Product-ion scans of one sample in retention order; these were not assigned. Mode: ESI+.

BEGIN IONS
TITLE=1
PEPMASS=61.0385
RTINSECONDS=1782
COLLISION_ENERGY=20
43.3211 100
56.9631 100
END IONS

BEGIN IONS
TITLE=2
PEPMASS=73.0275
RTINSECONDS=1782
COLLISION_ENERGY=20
44.0608 13
52.3897 13
55.9347 100
56.4872 13
65.8242 13
END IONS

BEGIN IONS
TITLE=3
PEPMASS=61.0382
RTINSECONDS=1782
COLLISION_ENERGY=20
47.1502 100
52.2681 100
END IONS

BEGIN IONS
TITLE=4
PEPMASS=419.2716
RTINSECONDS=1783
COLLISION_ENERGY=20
97.9372 6
140.1076 6
153.0964 6
174.8776 32
208.8823 6
262.8798 20
273.0444 6
312.8485 6
336.7256 6
343.0277 6
353.8771 37
393.2327 6
419.2708 100
END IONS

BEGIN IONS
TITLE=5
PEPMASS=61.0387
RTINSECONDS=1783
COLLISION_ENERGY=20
46.3217 100
END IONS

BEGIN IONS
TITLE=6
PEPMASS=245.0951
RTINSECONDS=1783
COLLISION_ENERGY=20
87.9494 31
107.9290 100
127.8508 31
131.9312 31
159.0139 31
179.8808 31
191.9337 31
214.9085 31
230.8811 31
END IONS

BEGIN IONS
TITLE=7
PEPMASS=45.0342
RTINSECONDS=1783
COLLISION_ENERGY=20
42.6000 100
END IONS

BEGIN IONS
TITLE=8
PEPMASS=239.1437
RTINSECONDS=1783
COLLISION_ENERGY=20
45.0330 100
46.0760 4
70.0521 4
118.9855 25
128.0001 27
151.0033 4
END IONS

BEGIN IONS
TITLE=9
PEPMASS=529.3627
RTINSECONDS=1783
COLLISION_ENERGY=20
45.0321 100
133.0859 90
145.1473 17
147.1195 17
148.0972 17
200.8070 19
209.1164 71
247.1990 79
291.2292 65
291.8625 17
295.1097 17
296.2123 17
301.9803 17
321.9406 54
323.1088 17
359.3620 17
381.9392 73
440.0338 17
467.3694 31
471.9263 17
507.0770 17
END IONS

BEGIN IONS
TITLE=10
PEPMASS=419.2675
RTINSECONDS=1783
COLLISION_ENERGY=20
41.9704 24
99.1229 24
120.9377 24
125.0899 24
131.1237 24
132.9151 24
188.2175 24
210.1563 24
258.2369 24
274.1806 24
289.2134 95
326.8256 100
335.2707 24
339.3234 24
384.0797 24
END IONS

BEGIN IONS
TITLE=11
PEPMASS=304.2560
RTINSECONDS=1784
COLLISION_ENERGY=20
56.9394 100
92.0614 19
105.0779 19
106.9584 19
148.9093 19
188.1442 19
234.9396 19
242.7218 19
248.7928 19
262.2378 19
276.9723 19
END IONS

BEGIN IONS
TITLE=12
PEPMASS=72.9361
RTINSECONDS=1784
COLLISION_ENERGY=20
45.0331 100
49.5201 8
50.7375 8
END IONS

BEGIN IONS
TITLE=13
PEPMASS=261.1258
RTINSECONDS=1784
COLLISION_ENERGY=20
44.5546 26
46.6325 26
50.4345 26
56.3196 26
61.8563 26
73.2126 26
74.9768 26
139.9718 100
151.3086 26
151.6955 26
152.7233 26
152.8010 26
183.7719 26
190.9051 26
197.4182 26
209.3119 26
236.3559 26
END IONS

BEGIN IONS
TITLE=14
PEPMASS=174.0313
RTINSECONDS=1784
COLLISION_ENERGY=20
73.9757 100
112.8101 100
113.2545 100
145.7804 100
148.4034 100
END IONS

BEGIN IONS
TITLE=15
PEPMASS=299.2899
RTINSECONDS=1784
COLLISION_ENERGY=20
45.0325 75
62.0320 16
117.0896 60
174.9844 67
211.0093 100
220.0546 84
299.2927 62
END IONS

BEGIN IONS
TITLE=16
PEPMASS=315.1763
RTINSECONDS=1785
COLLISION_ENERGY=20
45.0314 100
69.0327 60
132.9039 68
175.8146 13
175.9188 13
179.1354 13
235.2003 50
241.2011 13
253.1751 13
253.9760 13
262.1360 13
289.3546 13
295.0503 13
END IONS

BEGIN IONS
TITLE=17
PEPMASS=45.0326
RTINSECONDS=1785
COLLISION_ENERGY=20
43.8150 100
44.7563 100
END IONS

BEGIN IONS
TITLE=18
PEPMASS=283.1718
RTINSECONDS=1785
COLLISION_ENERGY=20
41.0390 20
41.7955 3
42.1356 3
43.0160 35
43.0538 20
43.7744 3
45.0330 100
48.5406 3
50.9684 3
55.0540 53
55.6774 3
55.9333 7
57.0697 10
57.5930 4
57.6866 3
70.0717 9
71.0857 17
80.7564 3
81.0676 9
85.8047 3
124.9778 16
145.2799 3
164.1065 15
204.7820 3
224.0750 9
263.2467 3
278.3552 3
END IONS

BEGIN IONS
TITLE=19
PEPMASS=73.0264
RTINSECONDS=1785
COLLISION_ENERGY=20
43.7817 19
46.0760 19
55.9347 100
61.9132 19
END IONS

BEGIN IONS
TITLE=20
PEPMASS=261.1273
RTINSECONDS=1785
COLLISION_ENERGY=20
49.9434 100
85.9066 14
87.0440 94
88.0213 76
89.9608 14
94.0689 14
139.9534 57
156.0156 14
190.8465 14
233.9440 41
261.1240 79
END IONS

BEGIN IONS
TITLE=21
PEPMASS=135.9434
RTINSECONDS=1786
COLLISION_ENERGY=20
53.5979 100
53.8560 100
63.9580 100
92.0856 100
102.4618 100
103.6249 100
104.7076 100
108.6031 100
116.7791 100
125.5967 100
END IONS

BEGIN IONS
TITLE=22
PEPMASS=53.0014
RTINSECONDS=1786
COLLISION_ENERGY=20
45.5653 15
53.0015 100
END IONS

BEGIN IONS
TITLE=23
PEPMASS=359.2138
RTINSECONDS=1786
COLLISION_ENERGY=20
63.8977 18
117.0833 18
135.0546 18
142.0547 18
166.9349 100
171.9462 41
222.2511 18
234.8914 18
240.7424 18
245.8810 18
256.3033 18
326.6982 18
340.0852 18
349.0682 18
END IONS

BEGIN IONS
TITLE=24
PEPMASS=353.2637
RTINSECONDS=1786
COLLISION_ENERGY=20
43.0166 83
45.0195 13
51.9311 12
61.0382 100
110.1351 12
165.0876 86
195.1809 12
201.9534 38
225.0954 12
241.2182 12
256.9377 12
280.7149 12
313.2050 53
317.3599 12
END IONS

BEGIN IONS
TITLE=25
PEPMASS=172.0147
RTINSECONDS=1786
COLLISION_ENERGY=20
52.1238 100
62.6002 100
65.6712 100
71.6290 100
100.2339 100
160.6074 100
END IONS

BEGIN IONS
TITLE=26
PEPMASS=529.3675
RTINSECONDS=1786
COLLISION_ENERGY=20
73.0286 73
110.9216 15
150.0892 15
163.1671 15
197.8933 15
258.8889 15
273.2163 82
291.2305 26
322.9565 27
339.0571 15
359.9823 42
360.8510 100
360.9526 61
417.1611 15
441.3069 60
459.4113 15
494.0244 15
498.6043 15
END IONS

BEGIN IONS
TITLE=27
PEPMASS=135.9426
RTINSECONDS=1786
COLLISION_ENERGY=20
43.0000 100
45.4296 100
49.1293 100
54.4203 100
66.0284 100
101.2435 100
127.2614 100
END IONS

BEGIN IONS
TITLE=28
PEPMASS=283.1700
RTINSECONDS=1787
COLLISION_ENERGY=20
43.0528 34
44.0129 58
45.0332 100
45.0406 50
46.2469 8
46.3924 8
46.4159 8
52.0921 8
55.0528 28
57.0340 45
57.0689 41
61.1193 8
62.3319 8
66.6556 8
66.8894 8
69.0221 27
69.8392 8
71.9886 8
105.5424 8
163.1467 39
169.8351 8
181.0311 42
END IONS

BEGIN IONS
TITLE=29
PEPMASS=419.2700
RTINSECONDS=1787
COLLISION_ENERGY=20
52.0048 17
59.9405 17
63.0886 17
87.9022 17
135.1131 17
179.0849 17
190.1068 17
229.7552 17
305.0086 17
312.2934 72
377.2354 17
409.3523 17
419.2682 100
END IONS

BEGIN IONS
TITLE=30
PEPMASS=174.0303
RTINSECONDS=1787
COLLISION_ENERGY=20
63.0009 100
101.0065 26
101.0602 26
133.0746 26
END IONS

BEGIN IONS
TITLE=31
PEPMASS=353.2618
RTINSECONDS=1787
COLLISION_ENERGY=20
53.0378 79
57.0686 93
58.0718 66
74.9522 100
104.9845 16
169.8351 16
247.2012 61
347.8418 16
END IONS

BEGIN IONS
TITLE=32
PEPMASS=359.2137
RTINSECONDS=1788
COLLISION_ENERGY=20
133.0044 94
192.8969 100
234.0753 50
272.1595 25
279.8518 25
END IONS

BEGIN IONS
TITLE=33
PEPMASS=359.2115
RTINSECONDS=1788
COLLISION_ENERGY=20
87.1141 13
127.8863 13
134.9962 13
141.8749 13
149.9699 67
158.9386 13
166.9360 19
167.9147 100
171.0786 84
238.7614 13
250.8596 13
312.2930 66
314.7587 26
314.8396 60
334.9312 13
350.0850 13
END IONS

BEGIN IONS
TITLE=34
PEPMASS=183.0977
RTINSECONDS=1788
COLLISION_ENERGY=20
40.2593 100
47.5579 100
56.3161 100
100.9212 100
110.1384 100
113.2913 100
139.1177 100
156.2395 100
164.3256 100
180.4167 100
END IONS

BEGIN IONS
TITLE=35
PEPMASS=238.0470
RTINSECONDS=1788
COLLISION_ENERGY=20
45.0333 100
57.0485 6
70.9310 6
153.9221 6
159.9742 36
211.8778 6
END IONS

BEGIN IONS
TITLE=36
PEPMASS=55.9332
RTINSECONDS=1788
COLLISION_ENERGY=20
40.9222 35
55.9343 100
END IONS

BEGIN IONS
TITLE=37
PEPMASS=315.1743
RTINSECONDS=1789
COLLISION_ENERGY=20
70.0232 21
176.9209 21
177.1886 21
191.1769 81
209.9578 60
210.0010 86
219.8582 21
220.2779 21
223.1706 21
237.0106 74
248.8349 21
255.9379 86
255.9988 100
308.7974 21
END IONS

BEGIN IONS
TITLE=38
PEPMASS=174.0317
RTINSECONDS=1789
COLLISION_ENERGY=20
46.0078 21
63.0002 100
104.9748 21
109.9636 21
END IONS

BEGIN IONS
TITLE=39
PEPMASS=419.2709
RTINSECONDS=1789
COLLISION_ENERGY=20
55.0646 7
68.9019 7
165.8766 7
294.9477 7
339.9200 7
348.7863 7
359.0999 7
360.2201 36
386.0907 7
399.3880 26
419.2683 100
END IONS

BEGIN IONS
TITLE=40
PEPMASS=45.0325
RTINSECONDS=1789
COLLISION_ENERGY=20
41.7640 100
END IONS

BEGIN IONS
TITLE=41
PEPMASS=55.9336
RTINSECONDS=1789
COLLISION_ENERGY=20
43.5916 100
45.6513 100
46.1102 100
48.3328 100
49.3002 100
END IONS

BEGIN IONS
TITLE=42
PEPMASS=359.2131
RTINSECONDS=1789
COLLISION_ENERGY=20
58.9927 100
100.9054 100
237.7328 100
259.1267 100
329.3171 100
END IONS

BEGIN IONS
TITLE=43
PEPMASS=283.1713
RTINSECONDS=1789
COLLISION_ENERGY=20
41.0381 65
42.6678 12
43.0528 56
45.0323 81
45.0387 52
57.0681 100
68.7741 12
69.0715 48
76.1161 12
103.2939 12
127.3359 12
156.0981 12
161.9789 53
195.2511 12
243.2117 12
247.3125 12
248.8765 29
257.1116 12
END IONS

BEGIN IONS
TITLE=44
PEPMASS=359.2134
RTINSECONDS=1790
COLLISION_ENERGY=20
54.9690 18
67.0656 18
167.9131 100
176.0648 18
195.9546 18
212.8260 18
233.8375 18
241.0839 18
288.9270 18
345.2174 18
END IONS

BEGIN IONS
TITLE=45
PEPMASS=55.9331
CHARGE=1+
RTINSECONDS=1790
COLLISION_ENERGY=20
43.1527 10
43.3522 11
44.6691 10
52.2374 10
55.9337 100
END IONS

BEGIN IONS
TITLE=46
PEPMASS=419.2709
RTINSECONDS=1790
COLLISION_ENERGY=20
114.9657 34
138.9991 7
197.8577 33
199.0646 7
201.2571 7
231.8996 7
239.2279 7
293.2173 7
315.7855 7
316.9988 7
343.2636 7
348.6689 7
413.3625 7
419.2728 100
END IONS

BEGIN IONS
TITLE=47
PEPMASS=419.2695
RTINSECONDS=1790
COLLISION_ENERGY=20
72.0019 9
74.0650 9
134.1793 9
141.8562 9
226.0396 9
252.0809 9
332.8174 9
374.9737 9
390.7992 9
396.4307 9
419.2678 100
END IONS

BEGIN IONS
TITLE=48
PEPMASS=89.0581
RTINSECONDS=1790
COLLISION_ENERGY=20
48.4355 100
50.4502 100
52.8732 100
54.2871 100
54.4969 100
END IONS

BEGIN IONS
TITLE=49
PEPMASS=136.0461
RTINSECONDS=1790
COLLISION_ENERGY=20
55.7971 90
68.5969 90
73.2691 90
79.5323 90
94.8449 90
103.0561 100
111.4619 90
END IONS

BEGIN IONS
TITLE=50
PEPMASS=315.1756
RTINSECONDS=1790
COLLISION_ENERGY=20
55.9325 100
55.9522 20
71.0843 70
122.8900 20
130.9595 43
164.8696 63
172.8781 20
226.9290 20
254.7180 20
280.0412 20
285.9585 20
290.9181 72
290.9585 85
END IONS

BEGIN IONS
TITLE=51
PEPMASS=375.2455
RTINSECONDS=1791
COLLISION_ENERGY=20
57.0697 28
88.0909 6
94.0933 6
104.1407 6
105.9691 6
111.8771 6
164.9064 6
181.8382 6
192.0622 6
218.1464 6
275.9061 6
280.2701 6
286.6925 6
303.1258 6
375.2418 100
END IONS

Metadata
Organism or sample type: Homo sapiens
Mass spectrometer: Bruker TIMS tof MS
Extract: untreated raw urine
Material: urine
This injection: factor: Metabolite peak Area; chromatography: Reversed phase; Bruker Intensity Solo 1.8 C18-2 (2.1 × 100 mm 1.8 μm 90 Å); sample source: Urine
Dataset: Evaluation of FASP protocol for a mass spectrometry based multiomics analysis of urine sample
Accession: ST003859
